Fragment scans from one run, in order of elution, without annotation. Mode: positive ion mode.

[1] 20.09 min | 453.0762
<m_z>98.937 109.147 113.108 125.101 127.073 139.152 141.014 153.089 155.064 169.094 172.933 183.111 196.945 211.048 355.017 356.163 435.187</m_z>
<relInt>217 20 56 87 47 36 66 35 119 68 790 44 31 25 1000 181 45</relInt>

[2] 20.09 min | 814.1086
<m_z>195.029 453.245 473.258 475.093 517.036 537.147 538.159 539.137 540.292 541.208 735.417 736.562 793.353 794.511 795.270 796.206 797.283 811.446</m_z>
<relInt>26 79 53 130 22 121 38 609 195 28 35 26 42 97 675 624 1000 48</relInt>

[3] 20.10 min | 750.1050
<m_z>194.937 366.021 368.185 452.999 454.183 456.925 471.146 473.251 475.066 476.220 477.293 663.702 713.329 720.917 731.099 732.158 733.259 734.208 748.604</m_z>
<relInt>33 26 350 35 21 22 31 159 1000 233 51 24 23 24 270 90 975 20 72</relInt>

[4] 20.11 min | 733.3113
<m_z>155.092 167.101 168.987 173.035 182.977 197.072 210.947 301.187 337.105 339.095 340.065 354.985 357.087 358.123 435.103 436.238 453.044 454.130 635.234</m_z>
<relInt>28 20 32 52 38 35 37 23 21 343 73 101 825 161 124 32 1000 186 63</relInt>

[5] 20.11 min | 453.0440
<m_z>95.024 98.979 113.032 125.111 139.132 140.957 153.150 155.038 167.202 169.010 169.952 173.045 183.043 183.952 197.144 211.030 212.226 298.879 354.985 356.179 435.240</m_z>
<relInt>38 241 140 136 48 83 65 116 55 52 22 980 44 32 46 50 37 43 1000 240 53</relInt>

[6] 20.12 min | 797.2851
<m_z>173.004 343.245 345.279 355.078 401.266 453.113 454.109 591.096 647.312 685.242 699.451 700.375 741.251</m_z>
<relInt>31 42 40 37 52 1000 170 43 31 28 118 46 45</relInt>

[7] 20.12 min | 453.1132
<m_z>98.961 111.097 112.981 125.065 126.908 139.055 141.187 153.044 155.022 169.070 172.980 182.904 197.099 211.007 355.020 356.219 435.095</m_z>
<relInt>194 125 58 69 82 47 62 47 129 47 825 55 36 42 1000 207 38</relInt>

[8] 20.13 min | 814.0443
<m_z>194.964 453.095 454.212 473.158 475.102 516.998 535.189 537.156 538.497 539.169 540.157 541.126 735.411 736.483 793.262 795.234 796.324 797.289 811.265</m_z>
<relInt>61 88 23 82 164 23 27 130 76 656 183 29 33 30 22 1000 782 956 44</relInt>

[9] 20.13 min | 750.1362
<m_z>194.951 366.187 368.228 453.198 453.973 473.188 475.161 476.184 477.177 627.677 663.124 671.658 730.318 731.214 732.215 733.297 748.188</m_z>
<relInt>44 31 538 60 22 192 1000 261 40 20 31 29 46 228 105 913 40</relInt>

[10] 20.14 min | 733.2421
<m_z>155.075 169.044 172.968 183.096 197.082 337.216 339.086 340.211 355.031 357.094 358.254 435.102 453.135 454.111 635.106</m_z>
<relInt>30 38 49 29 26 27 353 59 89 845 161 123 1000 211 62</relInt>

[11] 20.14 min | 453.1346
<m_z>97.093 98.974 111.078 113.094 125.142 126.971 138.989 140.928 153.071 154.910 167.019 169.087 172.980 174.045 196.985 299.253 355.078 356.063 435.222</m_z>
<relInt>77 276 145 56 91 118 72 48 31 135 58 98 1000 36 54 24 854 137 70</relInt>

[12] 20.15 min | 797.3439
<m_z>172.991 343.213 345.206 355.061 401.216 453.138 454.052 591.089 647.236 685.221 697.361 699.511 700.416 741.296</m_z>
<relInt>35 46 39 40 59 1000 199 38 30 32 24 130 53 45</relInt>

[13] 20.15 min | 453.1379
<m_z>97.041 99.008 111.080 112.906 125.031 127.109 138.997 141.131 153.030 155.066 168.910 172.958 183.096 196.969 211.063 355.023 356.144 435.240</m_z>
<relInt>69 248 138 80 61 47 52 67 40 143 71 732 41 47 39 1000 183 56</relInt>

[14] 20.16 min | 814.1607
<m_z>195.002 453.102 454.172 473.218 475.111 516.998 537.113 538.069 539.148 540.200 541.231 735.406 793.552 795.201 796.342 797.314 811.320 812.467</m_z>
<relInt>35 71 34 56 127 21 148 38 559 193 48 21 25 671 786 1000 28 31</relInt>

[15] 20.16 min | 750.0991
<m_z>194.859 366.318 367.449 368.235 406.243 453.209 454.288 457.166 473.113 475.144 476.087 477.273 495.189 662.989 671.904 731.081 732.427 733.266 739.852 748.238</m_z>
<relInt>49 31 36 394 34 33 22 21 207 1000 300 23 21 30 22 246 184 989 28 89</relInt>

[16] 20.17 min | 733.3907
<m_z>169.142 173.036 182.971 197.051 210.912 300.983 337.162 339.101 340.138 355.062 357.050 358.182 435.115 453.027 454.160 635.155 636.280 717.304</m_z>
<relInt>28 50 35 41 28 27 30 323 68 117 840 191 118 1000 190 44 39 31</relInt>

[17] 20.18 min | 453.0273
<m_z>97.040 98.967 111.052 124.996 139.034 141.017 151.966 153.135 155.013 169.013 172.887 174.017 183.212 196.786 281.054 355.057 356.132 435.177</m_z>
<relInt>122 228 143 72 91 78 29 49 166 75 865 28 58 68 23 1000 183 132</relInt>

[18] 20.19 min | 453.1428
<m_z>95.111 97.114 99.041 111.135 113.109 125.060 127.037 139.105 140.905 153.029 154.992 169.070 173.029 182.878 196.997 210.807 354.972 356.124 435.131 436.104</m_z>
<relInt>22 76 213 110 43 71 76 57 46 27 110 40 716 60 34 37 1000 189 23 22</relInt>

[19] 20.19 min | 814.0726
<m_z>194.933 453.184 454.105 469.123 473.231 475.073 535.086 537.181 539.012 540.167 541.192 735.578 777.131 793.231 794.641 795.409 796.303 797.207 811.304</m_z>
<relInt>48 79 34 42 85 146 39 232 759 253 56 21 23 46 154 981 802 1000 36</relInt>

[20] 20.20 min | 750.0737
<m_z>194.972 309.270 365.183 366.235 367.275 368.199 406.204 453.257 473.174 475.064 476.135 477.263 663.259 671.507 692.898 730.769 731.379 732.498 733.189 748.368</m_z>
<relInt>52 22 42 32 21 416 22 28 302 1000 306 37 31 41 21 135 251 91 883 81</relInt>

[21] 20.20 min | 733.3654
<m_z>154.900 169.116 172.962 183.015 197.089 210.918 301.180 337.278 339.070 340.251 354.996 356.254 357.165 358.170 435.113 436.250 453.062 454.104 635.099 636.202</m_z>
<relInt>34 37 63 34 20 30 21 33 362 58 94 44 938 173 106 22 1000 237 66 26</relInt>

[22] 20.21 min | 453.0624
<m_z>99.017 111.101 113.102 125.074 126.991 139.107 140.990 153.179 155.047 166.949 169.011 172.939 174.049 182.850 225.078 262.927 355.022 356.176 435.134</m_z>
<relInt>254 134 86 110 135 85 107 26 100 21 64 1000 30 43 23 24 760 224 77</relInt>

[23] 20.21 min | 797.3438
<m_z>172.983 343.163 345.201 355.074 401.245 452.990 454.151 591.160 647.247 685.097 697.477 699.271 700.396 741.240</m_z>
<relInt>32 49 59 42 50 1000 184 39 33 35 23 138 62 36</relInt>

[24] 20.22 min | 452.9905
<m_z>98.912 111.147 113.083 125.147 126.898 139.157 140.973 153.110 155.024 167.036 169.130 172.968 183.070 211.167 355.053 356.138 435.245</m_z>
<relInt>258 95 70 83 82 52 75 43 145 33 46 700 45 34 1000 205 62</relInt>

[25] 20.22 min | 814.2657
<m_z>194.853 453.079 473.089 475.246 535.201 537.037 538.206 539.159 540.093 735.453 795.225 796.459 797.253</m_z>
<relInt>29 41 73 85 24 107 66 509 132 22 508 649 1000</relInt>

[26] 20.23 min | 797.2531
<m_z>172.917 343.124 345.194 355.242 400.328 401.189 453.120 454.114 591.201 647.395 659.264 671.438 685.427 697.371 698.453 699.463 741.413 795.126</m_z>
<relInt>47 65 31 68 29 37 1000 164 50 28 20 24 38 33 47 156 37 21</relInt>

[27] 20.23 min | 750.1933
<m_z>177.100 194.952 366.151 367.216 368.257 405.996 453.175 471.364 473.108 475.129 476.163 477.011 663.135 730.421 731.223 732.643 733.372 748.284</m_z>
<relInt>22 44 36 28 634 30 41 23 216 1000 223 30 36 65 239 212 929 68</relInt>

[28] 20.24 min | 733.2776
<m_z>155.039 169.005 173.035 183.008 197.089 337.091 339.080 340.196 355.115 357.148 358.218 435.144 436.194 453.086 454.083 635.273</m_z>
<relInt>29 29 51 29 23 30 343 49 106 933 173 125 26 1000 200 73</relInt>

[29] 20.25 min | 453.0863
<m_z>94.877 97.134 98.936 111.111 113.090 125.147 127.016 141.123 153.048 155.056 166.959 168.984 172.901 173.921 182.984 197.153 209.104 211.027 225.161 299.017 354.985 356.095 435.228</m_z>
<relInt>46 114 314 161 94 101 146 78 167 135 24 46 910 50 58 86 36 52 67 44 1000 231 60</relInt>

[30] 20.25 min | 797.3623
<m_z>173.003 343.228 345.232 355.030 401.256 453.006 454.126 591.069 647.001 685.136 697.349 699.331 700.366 741.378</m_z>
<relInt>35 51 39 35 55 1000 194 47 31 32 26 142 60 50</relInt>

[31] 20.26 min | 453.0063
<m_z>99.038 111.000 113.026 125.087 127.082 139.079 141.007 153.102 154.959 167.206 169.059 172.919 173.963 183.078 197.042 355.036 356.112 435.160</m_z>
<relInt>218 125 63 77 60 34 50 32 135 23 33 756 27 55 38 1000 122 49</relInt>

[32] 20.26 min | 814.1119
<m_z>194.943 453.211 454.167 468.985 473.108 475.192 517.250 535.165 536.353 537.106 538.464 539.228 540.152 541.078 735.405 793.312 794.623 795.277 796.470 797.307 811.268 812.350</m_z>
<relInt>69 78 23 66 114 166 27 34 37 213 112 643 199 34 21 37 130 748 1000 740 59 22</relInt>

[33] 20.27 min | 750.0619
<m_z>195.007 366.139 367.154 368.278 406.177 453.113 471.160 473.152 475.143 476.248 477.147 664.187 671.543 713.076 730.434 731.135 732.484 733.301 734.171 738.957 747.971</m_z>
<relInt>103 37 40 331 31 29 32 287 1000 304 32 21 21 21 102 333 124 703 27 26 54</relInt>

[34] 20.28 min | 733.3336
<m_z>155.008 168.850 172.911 182.966 197.068 337.137 339.111 340.203 355.060 357.112 358.159 435.225 436.230 453.069 454.053 635.247 636.310</m_z>
<relInt>37 30 57 45 34 33 385 69 97 850 170 115 22 1000 198 67 33</relInt>

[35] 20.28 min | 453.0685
<m_z>98.970 109.137 112.974 114.092 126.994 139.090 141.040 153.070 154.995 167.116 169.113 172.896 180.993 182.967 196.992 211.054 281.159 355.079 356.149 435.022</m_z>
<relInt>304 34 110 32 65 46 62 46 130 49 57 899 27 41 63 47 30 1000 248 61</relInt>

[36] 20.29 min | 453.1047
<m_z>97.133 98.955 111.068 125.113 127.074 139.064 141.068 153.099 155.064 166.923 169.181 172.894 183.124 197.067 211.090 355.100 356.176 435.073</m_z>
<relInt>56 197 86 57 55 33 43 20 95 21 33 674 40 28 34 1000 155 38</relInt>

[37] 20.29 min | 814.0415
<m_z>194.916 453.024 454.079 469.188 470.110 473.109 475.135 535.187 536.422 537.093 538.336 539.207 540.241 541.239 735.276 793.270 795.159 796.295 797.279 811.374</m_z>
<relInt>76 79 24 94 26 91 136 47 30 194 80 679 199 45 39 55 1000 699 780 35</relInt>

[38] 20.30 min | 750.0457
<m_z>194.947 366.196 367.041 368.286 406.312 453.146 471.143 473.211 475.034 476.077 663.139 671.422 730.418 731.172 732.129 733.196 748.197</m_z>
<relInt>56 25 28 375 29 57 23 261 1000 238 39 21 55 267 105 602 61</relInt>

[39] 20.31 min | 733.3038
<m_z>154.995 168.852 172.991 183.032 197.095 210.950 224.848 301.173 337.216 339.071 340.141 354.996 357.140 358.196 435.164 436.241 453.030 454.158 635.180</m_z>
<relInt>36 38 38 47 29 25 28 24 29 338 61 104 841 172 122 20 1000 217 96</relInt>

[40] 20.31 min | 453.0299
<m_z>99.051 111.039 113.143 125.145 126.971 139.095 140.950 153.120 154.969 167.156 169.211 172.980 183.080 197.174 208.989 223.063 299.099 337.118 355.085 356.232 435.131</m_z>
<relInt>294 152 69 180 110 28 67 37 127 43 62 1000 70 35 32 27 33 48 995 183 64</relInt>

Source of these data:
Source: Natranaeroarchaeum aerophilus
Instrument: LTQ XL
Study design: Intact polar lipids of halo(alkali)philic archaea from hypersaline lakes were profiled, one run per strain. The design is a survey of lipid composition across species, with no experimental treatment.
Run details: material: archaeal biomass lipid extract; setting: hypersaline lake isolate
Title: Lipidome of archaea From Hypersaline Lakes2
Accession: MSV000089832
